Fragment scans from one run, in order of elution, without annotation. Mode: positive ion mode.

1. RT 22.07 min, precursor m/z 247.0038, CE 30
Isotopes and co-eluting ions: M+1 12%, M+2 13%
strong (>30%): 104.993
medium (5-30%): 82.945 205.987
weak (<5%): 215.088

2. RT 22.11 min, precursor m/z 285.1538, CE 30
strong (>30%): 116.966 158.977 159.013
medium (5-30%): 140.966 156.997 183.013 197.029 199.045 201.023 201.060 241.091 243.070 243.107
weak (<5%): 97.035

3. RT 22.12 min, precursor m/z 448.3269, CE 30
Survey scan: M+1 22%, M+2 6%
strong (>30%): 88.113

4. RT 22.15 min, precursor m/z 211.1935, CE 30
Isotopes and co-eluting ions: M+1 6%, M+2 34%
strong (>30%): 88.113

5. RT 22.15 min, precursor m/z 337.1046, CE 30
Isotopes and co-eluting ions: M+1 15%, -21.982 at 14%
strong (>30%): 337.104
medium (5-30%): 97.040 104.993
weak (<5%): 53.965 97.034 149.996 220.167 275.965

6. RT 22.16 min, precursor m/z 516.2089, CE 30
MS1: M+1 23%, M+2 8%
strong (>30%): 97.039 186.996 222.012 268.999 401.209 432.916

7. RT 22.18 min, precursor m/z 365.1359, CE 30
strong (>30%): 203.052 365.137
medium (5-30%): 88.113 97.034 97.039 104.993 126.053 185.042 307.271
weak (<5%): 121.926 138.082 275.878 310.982 314.870

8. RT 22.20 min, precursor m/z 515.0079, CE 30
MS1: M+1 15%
strong (>30%): 104.992 186.995 268.997
medium (5-30%): 97.038 224.094 250.018 252.718 290.763

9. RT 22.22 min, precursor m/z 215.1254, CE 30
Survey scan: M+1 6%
strong (>30%): 215.125
medium (5-30%): 74.097
weak (<5%): 54.981 63.020 113.888 116.053 129.080 160.080

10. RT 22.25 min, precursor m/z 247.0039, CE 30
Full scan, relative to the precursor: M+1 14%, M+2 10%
strong (>30%): 104.993
medium (5-30%): 82.945 164.920
weak (<5%): 215.089

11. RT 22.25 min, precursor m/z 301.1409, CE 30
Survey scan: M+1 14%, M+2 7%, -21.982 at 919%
strong (>30%): 301.139
medium (5-30%): 97.039
weak (<5%): 97.034 278.977

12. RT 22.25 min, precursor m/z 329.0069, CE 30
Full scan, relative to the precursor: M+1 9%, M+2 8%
strong (>30%): 104.993 164.920 247.003
medium (5-30%): 82.945 246.923
weak (<5%): 98.984

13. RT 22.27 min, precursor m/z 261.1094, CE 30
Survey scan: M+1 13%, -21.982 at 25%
strong (>30%): 261.110
medium (5-30%): 96.922 97.037 243.101
weak (<5%): 68.020 94.998 149.024 219.059

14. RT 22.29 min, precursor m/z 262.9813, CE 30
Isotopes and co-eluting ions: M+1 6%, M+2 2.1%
strong (>30%): 104.993
medium (5-30%): 71.973 119.019 161.030 161.066

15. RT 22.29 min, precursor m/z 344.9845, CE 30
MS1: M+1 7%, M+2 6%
strong (>30%): 104.993 262.981
weak (<5%): 97.038 180.978

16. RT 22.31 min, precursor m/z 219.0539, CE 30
strong (>30%): 98.976 116.986 134.996
medium (5-30%): 177.007 177.043

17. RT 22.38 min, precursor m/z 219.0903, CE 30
strong (>30%): 98.976 116.986 134.996
medium (5-30%): 177.007 177.043

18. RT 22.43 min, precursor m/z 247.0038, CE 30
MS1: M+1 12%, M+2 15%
strong (>30%): 104.993
medium (5-30%): 164.920
weak (<5%): 205.987

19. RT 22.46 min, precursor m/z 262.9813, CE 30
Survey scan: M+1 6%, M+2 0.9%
strong (>30%): 104.993

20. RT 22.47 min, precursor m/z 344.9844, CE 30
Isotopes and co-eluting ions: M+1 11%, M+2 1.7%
strong (>30%): 104.993 262.981
medium (5-30%): 261.030

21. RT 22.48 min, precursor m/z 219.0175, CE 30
strong (>30%): 98.976 116.986 134.996
medium (5-30%): 177.007 177.043

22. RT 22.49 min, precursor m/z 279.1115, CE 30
strong (>30%): 149.023
medium (5-30%): 57.071

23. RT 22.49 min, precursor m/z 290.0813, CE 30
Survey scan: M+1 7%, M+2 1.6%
strong (>30%): 187.977 205.987
medium (5-30%): 145.966 246.019 248.035

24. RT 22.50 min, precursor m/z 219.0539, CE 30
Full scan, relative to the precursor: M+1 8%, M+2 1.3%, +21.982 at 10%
strong (>30%): 98.976 116.986 134.996
medium (5-30%): 177.007 177.043

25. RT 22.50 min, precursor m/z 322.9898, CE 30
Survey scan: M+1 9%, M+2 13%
strong (>30%): 97.036 164.920 180.978 198.989 258.997 322.989
medium (5-30%): 82.946 98.976 101.958 104.993 107.850 166.094 186.066 232.737 262.981 272.746 305.019 312.852

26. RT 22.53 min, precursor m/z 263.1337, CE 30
strong (>30%): 104.993

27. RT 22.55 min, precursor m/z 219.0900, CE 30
strong (>30%): 98.976 116.986 134.996
medium (5-30%): 177.007 177.043

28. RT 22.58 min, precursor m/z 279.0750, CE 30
strong (>30%): 149.023
medium (5-30%): 57.071

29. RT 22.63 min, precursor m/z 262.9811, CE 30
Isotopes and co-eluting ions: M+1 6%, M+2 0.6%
strong (>30%): 104.993
weak (<5%): 161.066

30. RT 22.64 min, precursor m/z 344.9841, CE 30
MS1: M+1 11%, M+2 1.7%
strong (>30%): 104.993 262.981
medium (5-30%): 72.091 243.020 261.031

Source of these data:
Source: Mus musculus
Instrument: Thermo Q Exactive Plus Orbitrap
Study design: Mouse N2A cells lacking Piezo1 were transfected with an empty tdTomato vector (mock), TMEM120A or TMEM120B. Lipid profiles were compared to test whether TMEM120A changes cellular lipid content, which could explain its inhibition of PIEZO2 channels.
Sample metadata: strain: N2A Piezo1 knockout cell line; method: positive ionization, reversed phase lipidomics; time: 48 hours after transfection; material: Neuro2A cells; chromatography: Reversed phase; Agilent InfinityLab Poroshell 120 EC-C18 (100 x 3mm,2.7um)
Data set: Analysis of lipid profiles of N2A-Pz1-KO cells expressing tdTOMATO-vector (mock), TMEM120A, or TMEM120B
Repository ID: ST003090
